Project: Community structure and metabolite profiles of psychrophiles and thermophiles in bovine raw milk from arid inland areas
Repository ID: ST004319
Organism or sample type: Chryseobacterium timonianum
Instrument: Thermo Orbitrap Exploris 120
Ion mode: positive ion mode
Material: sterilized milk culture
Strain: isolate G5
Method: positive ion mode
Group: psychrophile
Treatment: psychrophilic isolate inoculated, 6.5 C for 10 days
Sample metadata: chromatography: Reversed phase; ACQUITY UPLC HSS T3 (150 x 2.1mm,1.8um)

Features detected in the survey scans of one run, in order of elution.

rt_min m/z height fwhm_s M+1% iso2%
0.01 234.4483 5.3e4 3 - -
0.02 105.5201 4.9e4 2 - -
0.02 283.4216 3.8e4 6 - -
0.02 270.4133 3.5e4 2 - -
0.03 227.9545 4.7e4 3 - -
0.03 139.4795 4.7e4 3 - -
0.03 101.0119 1.2e5 3 - -
0.05 113.9685 6.1e4 2 - -
0.06 181.9965 1.3e5 11 - -
0.07 217.1054 3.7e4 5 - -
0.09 145.9859 4.2e4 4 - -
0.09 185.9972 3.5e4 6 - -
0.10 297.9182 4.1e4 13 - -
0.10 112.5200 1.7e5 4 - -
0.11 153.9594 7.3e4 14 - -
0.11 307.8909 4.1e4 5 - -
0.12 250.9140 4.3e4 7 - -
0.12 100.9569 4.9e4 16 - -
0.12 380.8576 3.8e4 2 - -
0.13 114.0166 1.5e5 14 - -
0.13 317.9004 1.1e5 19 - -
0.13 285.4188 5.8e4 3 - -
0.13 168.4724 5.0e4 9 - -
0.13 167.9866 4.3e4 17 - -
0.13 132.5314 3.8e4 8 - -
0.13 158.9861 2.4e5 21 - -
0.13 249.9576 9.4e4 7 - -
0.13 275.8996 5.1e4 17 - -
0.13 138.9902 3.8e4 5 - -
0.13 208.9563 3.6e4 2 - -
0.13 294.8841 3.6e4 7 - -
0.13 143.9750 3.5e4 11 - -
0.13 250.9556 3.5e4 5 - -
0.13 209.0133 3.5e4 2 - -
0.14 184.0019 6.9e4 12 - -
0.14 250.4580 5.4e4 6 - -
0.14 118.9600 4.6e4 14 - -
0.14 302.8868 4.5e4 8 - -
0.14 449.8149 3.8e4 8 - -
0.14 249.9137 1.8e5 13 - -
